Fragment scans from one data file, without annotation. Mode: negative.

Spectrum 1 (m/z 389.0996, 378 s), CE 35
ABUNDANT (>20%): [194.019]

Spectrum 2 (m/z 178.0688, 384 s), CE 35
ABUNDANT (>20%): [134.145]

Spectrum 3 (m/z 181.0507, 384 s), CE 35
ABUNDANT (>20%): [120.970]

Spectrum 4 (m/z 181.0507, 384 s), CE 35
ABUNDANT (>20%): [121.006]

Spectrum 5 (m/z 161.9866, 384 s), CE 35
ABUNDANT (>20%): [82.030]

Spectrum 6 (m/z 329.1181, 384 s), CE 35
ABUNDANT (>20%): [113.034 153.069 175.040 246.945]
LESS ABUNDANT (5-20%): [95.021 135.057 152.048 285.996 304.008 311.978]

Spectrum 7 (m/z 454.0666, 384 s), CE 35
ABUNDANT (>20%): [334.834 356.098 409.009]
LESS ABUNDANT (5-20%): [258.007 274.950 278.955 325.903 356.817 374.805 411.025]

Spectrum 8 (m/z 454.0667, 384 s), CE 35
ABUNDANT (>20%): [356.098 407.072 411.056 435.960 436.956]
LESS ABUNDANT (5-20%): [238.891 279.073 331.969 393.139 416.020]

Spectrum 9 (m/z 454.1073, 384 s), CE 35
ABUNDANT (>20%): [192.997 238.912 331.998 356.130 410.075 411.093 435.999 436.995]
LESS ABUNDANT (5-20%): [393.175 416.057]

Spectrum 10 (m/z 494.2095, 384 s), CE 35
ABUNDANT (>20%): [175.037 304.144 313.082 318.161 476.196]
LESS ABUNDANT (5-20%): [309.087 375.049 396.083 462.179 477.201]

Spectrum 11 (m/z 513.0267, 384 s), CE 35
ABUNDANT (>20%): [230.013 260.023]
LESS ABUNDANT (5-20%): [231.016 260.873 261.026 351.942 414.760 445.784]
LOW ABUNDANCE (<5%): [150.056 337.202]

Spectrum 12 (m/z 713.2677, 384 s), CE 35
ABUNDANT (>20%): [356.129]
LESS ABUNDANT (5-20%): [357.132 498.073]

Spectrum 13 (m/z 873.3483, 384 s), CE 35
ABUNDANT (>20%): [582.189]
LESS ABUNDANT (5-20%): [583.107]

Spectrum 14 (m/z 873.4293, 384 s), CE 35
ABUNDANT (>20%): [582.255 583.122]

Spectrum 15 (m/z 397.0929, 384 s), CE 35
ABUNDANT (>20%): [254.856 278.070]
LESS ABUNDANT (5-20%): [229.071 263.870 300.052 316.930 328.861 352.036 352.927 353.935]

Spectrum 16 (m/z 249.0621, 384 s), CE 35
ABUNDANT (>20%): [181.068 203.052]
LESS ABUNDANT (5-20%): [127.013 168.906 182.071 189.035 204.055 231.097]

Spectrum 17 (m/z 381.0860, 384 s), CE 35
ABUNDANT (>20%): [124.029 139.053 161.061 181.068 218.010 219.018 301.121]
LESS ABUNDANT (5-20%): [123.021 167.051 193.069]

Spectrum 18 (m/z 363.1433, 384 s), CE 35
ABUNDANT (>20%): [181.068 316.995]
LESS ABUNDANT (5-20%): [121.041 182.072]

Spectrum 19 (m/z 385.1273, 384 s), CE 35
ABUNDANT (>20%): [181.068 203.052 263.079]
LESS ABUNDANT (5-20%): [121.041 185.040 204.056 325.100]

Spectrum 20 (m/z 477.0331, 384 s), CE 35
ABUNDANT (>20%): [294.974 301.000 357.082]
LESS ABUNDANT (5-20%): [178.963 181.050 302.003 356.098 358.085 378.799 379.064]

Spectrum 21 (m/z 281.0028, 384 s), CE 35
ABUNDANT (>20%): [218.996 237.008]
LESS ABUNDANT (5-20%): [219.997 234.992 235.040 238.011 238.987 244.978 253.005 262.990]

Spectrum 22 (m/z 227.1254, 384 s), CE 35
ABUNDANT (>20%): [183.131]
LESS ABUNDANT (5-20%): [184.135]

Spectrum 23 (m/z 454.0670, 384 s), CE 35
ABUNDANT (>20%): [278.139 356.098 409.010]
LESS ABUNDANT (5-20%): [175.024 274.950 334.834 374.805 408.740 411.025 436.161]

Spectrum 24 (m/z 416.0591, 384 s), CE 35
ABUNDANT (>20%): [250.017 253.004 294.011 295.018 310.059 312.023 357.040 371.057 372.065 374.044]

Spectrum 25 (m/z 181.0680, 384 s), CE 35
ABUNDANT (>20%): [121.041]

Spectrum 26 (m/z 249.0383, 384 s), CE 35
ABUNDANT (>20%): [168.889 181.050 203.032]
LESS ABUNDANT (5-20%): [127.001 180.912 182.053 189.016 204.036]
LOW ABUNDANCE (<5%): [121.029]

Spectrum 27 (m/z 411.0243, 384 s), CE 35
ABUNDANT (>20%): [175.024 313.056 365.927 367.162]
LESS ABUNDANT (5-20%): [232.874 247.965 292.086 314.060 316.956 365.965]

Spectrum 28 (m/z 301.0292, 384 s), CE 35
ABUNDANT (>20%): [96.969 178.980 241.002 283.098]
LESS ABUNDANT (5-20%): [161.061 181.068 241.073 284.081]
LOW ABUNDANCE (<5%): [139.053 254.998]

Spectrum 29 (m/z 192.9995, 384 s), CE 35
ABUNDANT (>20%): [79.965 80.973 150.070 165.002]
LESS ABUNDANT (5-20%): [73.036 101.034 111.019 113.035 129.031 137.004]

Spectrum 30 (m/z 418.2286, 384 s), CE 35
ABUNDANT (>20%): [113.037 175.043 242.180 400.216]
LESS ABUNDANT (5-20%): [129.033 157.031 176.047 243.183 373.059 401.219]

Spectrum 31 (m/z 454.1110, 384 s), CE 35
ABUNDANT (>20%): [356.134 410.079 411.097]
LESS ABUNDANT (5-20%): [238.916 279.127 357.138 378.118 408.065 436.003 436.999]

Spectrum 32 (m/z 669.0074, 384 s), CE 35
ABUNDANT (>20%): [571.039]
LESS ABUNDANT (5-20%): [572.042]
LOW ABUNDANCE (<5%): [570.955]

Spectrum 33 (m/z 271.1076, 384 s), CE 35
ABUNDANT (>20%): [173.061]
LESS ABUNDANT (5-20%): [93.042 109.039 111.055 127.051 174.064 242.974]

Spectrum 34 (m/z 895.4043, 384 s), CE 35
ABUNDANT (>20%): [582.298]
LESS ABUNDANT (5-20%): [442.215 583.301 604.282 877.390]

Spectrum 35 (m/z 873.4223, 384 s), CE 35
ABUNDANT (>20%): [582.300]
LESS ABUNDANT (5-20%): [583.303]
LOW ABUNDANCE (<5%): [829.427]

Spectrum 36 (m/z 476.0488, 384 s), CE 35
ABUNDANT (>20%): [194.046 356.098]
LESS ABUNDANT (5-20%): [313.995 357.102]

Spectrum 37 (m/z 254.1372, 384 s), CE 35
ABUNDANT (>20%): [212.122]
LESS ABUNDANT (5-20%): [213.126]

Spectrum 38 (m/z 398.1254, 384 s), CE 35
ABUNDANT (>20%): [194.066 216.050]
LESS ABUNDANT (5-20%): [181.070 193.001 217.054 276.077 309.024 381.075]

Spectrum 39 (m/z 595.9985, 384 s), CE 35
ABUNDANT (>20%): [216.909 365.927 476.047]
LESS ABUNDANT (5-20%): [230.012 433.153 445.883]
LOW ABUNDANCE (<5%): [270.828 434.157 477.052]

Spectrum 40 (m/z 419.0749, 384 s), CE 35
ABUNDANT (>20%): [299.124]
LESS ABUNDANT (5-20%): [243.124 300.128 321.107]
LOW ABUNDANCE (<5%): [270.828]

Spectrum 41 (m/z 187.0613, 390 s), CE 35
ABUNDANT (>20%): [143.027]

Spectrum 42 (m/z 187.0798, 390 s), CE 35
ABUNDANT (>20%): [143.061]
LESS ABUNDANT (5-20%): [144.031]

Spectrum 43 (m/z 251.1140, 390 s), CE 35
ABUNDANT (>20%): [72.992 149.045 149.079 170.886 180.062]
LESS ABUNDANT (5-20%): [75.007 180.072 188.028 190.013 207.908]

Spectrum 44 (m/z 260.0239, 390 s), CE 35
ABUNDANT (>20%): [165.039 179.878 181.066]
LESS ABUNDANT (5-20%): [79.958 80.964 180.878 199.002]
LOW ABUNDANCE (<5%): [200.981 221.837 244.055]

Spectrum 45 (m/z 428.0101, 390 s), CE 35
ABUNDANT (>20%): [214.035]
LESS ABUNDANT (5-20%): [215.038 348.045]

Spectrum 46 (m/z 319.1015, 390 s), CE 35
ABUNDANT (>20%): [251.113]
LESS ABUNDANT (5-20%): [239.056 252.117 273.095 300.935 301.083]

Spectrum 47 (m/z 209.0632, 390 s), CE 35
ABUNDANT (>20%): [83.019]
LESS ABUNDANT (5-20%): [165.069]

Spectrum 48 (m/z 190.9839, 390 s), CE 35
ABUNDANT (>20%): [55.024 83.022 111.019 162.986]
LESS ABUNDANT (5-20%): [99.018 146.952]
LOW ABUNDANCE (<5%): [79.965 127.016]

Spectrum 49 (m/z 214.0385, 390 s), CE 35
ABUNDANT (>20%): [134.074]
LESS ABUNDANT (5-20%): [150.070 172.024]

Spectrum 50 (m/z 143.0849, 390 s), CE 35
ABUNDANT (>20%): [59.019]
LESS ABUNDANT (5-20%): [99.054]

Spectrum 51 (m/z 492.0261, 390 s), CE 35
ABUNDANT (>20%): [206.928 230.012 294.974 310.939 315.993 316.995 329.960 372.075 394.774]
LESS ABUNDANT (5-20%): [317.031]

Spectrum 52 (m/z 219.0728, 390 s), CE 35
ABUNDANT (>20%): [111.020]
LESS ABUNDANT (5-20%): [83.059 87.018 157.066 173.026]
LOW ABUNDANCE (<5%): [112.023]

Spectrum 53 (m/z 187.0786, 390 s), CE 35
ABUNDANT (>20%): [143.084]
LOW ABUNDANCE (<5%): [144.088]

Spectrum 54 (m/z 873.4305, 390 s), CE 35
ABUNDANT (>20%): [582.308]
LESS ABUNDANT (5-20%): [583.312]
LOW ABUNDANCE (<5%): [829.435]

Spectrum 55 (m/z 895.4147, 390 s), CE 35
ABUNDANT (>20%): [582.308]
LESS ABUNDANT (5-20%): [442.225 583.312 604.292 877.401]

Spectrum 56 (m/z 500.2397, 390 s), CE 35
ABUNDANT (>20%): [432.245 433.249]

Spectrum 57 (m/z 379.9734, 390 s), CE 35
ABUNDANT (>20%): [260.023]
LESS ABUNDANT (5-20%): [260.873 261.026]

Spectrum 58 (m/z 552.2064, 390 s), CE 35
ABUNDANT (>20%): [432.245]
LESS ABUNDANT (5-20%): [433.249]
LOW ABUNDANCE (<5%): [506.175]

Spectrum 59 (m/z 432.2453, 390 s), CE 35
ABUNDANT (>20%): [175.043 256.197 414.233]
LESS ABUNDANT (5-20%): [157.031 176.047 257.200 415.236]

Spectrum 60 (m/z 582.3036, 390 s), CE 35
ABUNDANT (>20%): [199.124]
LESS ABUNDANT (5-20%): [200.128 420.234 564.289]

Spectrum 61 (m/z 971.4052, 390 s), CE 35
ABUNDANT (>20%): [582.308 873.426 874.429]
LESS ABUNDANT (5-20%): [583.311 680.281 829.432]
LOW ABUNDANCE (<5%): [388.095]

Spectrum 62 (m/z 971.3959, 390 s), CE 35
ABUNDANT (>20%): [582.297 873.417 874.421]
LESS ABUNDANT (5-20%): [583.301 680.274 829.424]
LOW ABUNDANCE (<5%): [388.084]

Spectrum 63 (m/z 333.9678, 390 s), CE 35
ABUNDANT (>20%): [214.018]
LESS ABUNDANT (5-20%): [215.021]

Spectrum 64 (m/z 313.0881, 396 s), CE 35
ABUNDANT (>20%): [113.037 137.039 175.043]
LESS ABUNDANT (5-20%): [85.039 95.024 193.055 200.986 216.055 250.007 268.129]

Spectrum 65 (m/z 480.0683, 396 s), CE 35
ABUNDANT (>20%): [382.100 393.037 434.024 435.010]
LESS ABUNDANT (5-20%): [214.017 305.161 383.103 391.022 437.027]
LOW ABUNDANCE (<5%): [434.962]

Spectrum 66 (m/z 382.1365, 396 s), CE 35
ABUNDANT (>20%): [134.060 206.088 250.082]
LESS ABUNDANT (5-20%): [207.093 266.115]
LOW ABUNDANCE (<5%): [232.070]

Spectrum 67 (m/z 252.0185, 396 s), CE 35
ABUNDANT (>20%): [190.018 234.007]
LESS ABUNDANT (5-20%): [191.021 252.018]

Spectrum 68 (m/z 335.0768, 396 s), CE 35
ABUNDANT (>20%): [113.035 159.028 193.054 301.085 317.064]
LESS ABUNDANT (5-20%): [137.038 175.042 214.039 231.050 302.089]

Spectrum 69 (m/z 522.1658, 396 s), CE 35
ABUNDANT (>20%): [209.892 325.903]
LESS ABUNDANT (5-20%): [230.012 237.887 260.023 424.197 441.717 442.865 479.125]
LOW ABUNDANCE (<5%): [290.088]

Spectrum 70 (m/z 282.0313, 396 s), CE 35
ABUNDANT (>20%): [214.037]
LESS ABUNDANT (5-20%): [215.041 238.060]
LOW ABUNDANCE (<5%): [215.111]

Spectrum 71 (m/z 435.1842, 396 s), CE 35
ABUNDANT (>20%): [175.043 259.135 417.171]
LESS ABUNDANT (5-20%): [176.047 214.040 304.945 325.054 344.992 391.108 417.091]

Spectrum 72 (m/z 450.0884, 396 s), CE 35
ABUNDANT (>20%): [382.100 404.082]
LESS ABUNDANT (5-20%): [303.072 360.843 383.103 405.085]

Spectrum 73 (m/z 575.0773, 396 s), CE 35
ABUNDANT (>20%): [325.903 477.109 508.149 537.059 539.057]
LESS ABUNDANT (5-20%): [209.892 477.952 529.973 538.063 558.096]

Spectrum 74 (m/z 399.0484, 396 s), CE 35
ABUNDANT (>20%): [279.098]
LESS ABUNDANT (5-20%): [253.083 280.102 326.815 344.796 344.825 381.037]
LOW ABUNDANCE (<5%): [330.842 331.066]

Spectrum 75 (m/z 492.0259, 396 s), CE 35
ABUNDANT (>20%): [315.993 329.960 372.075 424.197]
LESS ABUNDANT (5-20%): [230.012 294.974 316.995 394.774 425.200 446.179]

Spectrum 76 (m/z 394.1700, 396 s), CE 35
ABUNDANT (>20%): [218.121 274.023 332.163 376.157]
LESS ABUNDANT (5-20%): [113.032 146.093 175.038 260.135 322.141 378.079]

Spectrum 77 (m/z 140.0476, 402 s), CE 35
ABUNDANT (>20%): [83.003 96.053]
LESS ABUNDANT (5-20%): [68.056 81.028 95.058 97.037 98.033 98.044 112.050 122.035]

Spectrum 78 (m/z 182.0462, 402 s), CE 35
ABUNDANT (>20%): [81.036 100.002 121.027 137.058 139.056 152.914 166.023 166.043]
LESS ABUNDANT (5-20%): [101.023 164.031]

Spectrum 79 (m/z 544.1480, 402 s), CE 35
ABUNDANT (>20%): [424.197]
LESS ABUNDANT (5-20%): [425.201]

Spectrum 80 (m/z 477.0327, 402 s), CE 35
ABUNDANT (>20%): [294.974 301.000 357.082 379.065]
LESS ABUNDANT (5-20%): [181.050 230.013 335.075 356.098 378.798 380.068]

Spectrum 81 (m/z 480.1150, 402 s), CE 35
ABUNDANT (>20%): [382.138 391.060 393.076 434.067 435.005 435.053 437.070]
LESS ABUNDANT (5-20%): [383.141 434.004 434.127]

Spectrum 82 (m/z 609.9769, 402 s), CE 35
ABUNDANT (>20%): [216.909 490.027 512.009]
LESS ABUNDANT (5-20%): [230.012 370.077 511.070 511.717 512.723 513.012 564.921]

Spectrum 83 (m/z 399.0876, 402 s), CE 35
ABUNDANT (>20%): [279.127]
LESS ABUNDANT (5-20%): [253.109 280.130 381.075]
LOW ABUNDANCE (<5%): [331.100]

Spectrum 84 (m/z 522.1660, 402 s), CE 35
ABUNDANT (>20%): [260.023 325.903 344.923 345.931 401.993 422.989 423.993 442.005 442.866 476.012]

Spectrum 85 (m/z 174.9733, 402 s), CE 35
ABUNDANT (>20%): [146.975]
LESS ABUNDANT (5-20%): [129.105 157.102]

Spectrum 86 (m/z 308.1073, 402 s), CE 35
ABUNDANT (>20%): [113.035 175.041]
LESS ABUNDANT (5-20%): [85.037 95.023 263.025 290.094]

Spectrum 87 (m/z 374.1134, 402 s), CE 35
ABUNDANT (>20%): [242.058]
LESS ABUNDANT (5-20%): [243.062]

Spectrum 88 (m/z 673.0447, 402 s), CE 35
ABUNDANT (>20%): [575.076]
LESS ABUNDANT (5-20%): [247.839 576.077]

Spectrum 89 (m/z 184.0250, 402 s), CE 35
ABUNDANT (>20%): [83.004 140.031]
LESS ABUNDANT (5-20%): [100.013]

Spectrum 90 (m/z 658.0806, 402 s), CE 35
ABUNDANT (>20%): [232.874 640.069]
LESS ABUNDANT (5-20%): [250.885 408.906 560.111 641.072]

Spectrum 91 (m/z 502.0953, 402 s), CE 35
ABUNDANT (>20%): [382.133]
LESS ABUNDANT (5-20%): [382.138 383.136 484.081]

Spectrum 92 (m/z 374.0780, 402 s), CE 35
ABUNDANT (>20%): [242.035]
LOW ABUNDANCE (<5%): [243.039]

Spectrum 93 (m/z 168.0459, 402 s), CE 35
ABUNDANT (>20%): [124.052]
LESS ABUNDANT (5-20%): [67.025 100.013]

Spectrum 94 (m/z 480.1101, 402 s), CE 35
ABUNDANT (>20%): [214.035 382.133 391.055 393.071 434.062 435.049 437.065]
LESS ABUNDANT (5-20%): [305.187 383.136 435.000]

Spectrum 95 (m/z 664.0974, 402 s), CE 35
ABUNDANT (>20%): [216.909 544.146 566.081]
LESS ABUNDANT (5-20%): [238.891 467.834 545.150 565.892 566.038 567.084 597.059]

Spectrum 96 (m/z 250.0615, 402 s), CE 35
ABUNDANT (>20%): [124.017]
LOW ABUNDANCE (<5%): [206.993]

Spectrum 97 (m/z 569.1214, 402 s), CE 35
ABUNDANT (>20%): [479.124 523.114 524.120]
LESS ABUNDANT (5-20%): [471.015 472.034 480.127 525.126]
LOW ABUNDANCE (<5%): [522.822]

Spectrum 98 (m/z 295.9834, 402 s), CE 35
ABUNDANT (>20%): [205.001 268.969]
LESS ABUNDANT (5-20%): [232.015 269.973]

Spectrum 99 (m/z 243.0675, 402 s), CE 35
ABUNDANT (>20%): [155.122 165.082 209.076 226.166]
LESS ABUNDANT (5-20%): [74.031 174.972 185.030 196.152 199.073 210.080]

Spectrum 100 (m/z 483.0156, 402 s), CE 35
ABUNDANT (>20%): [230.012]
LESS ABUNDANT (5-20%): [150.056 231.016 384.761 424.197 439.124]
LOW ABUNDANCE (<5%): [403.759]
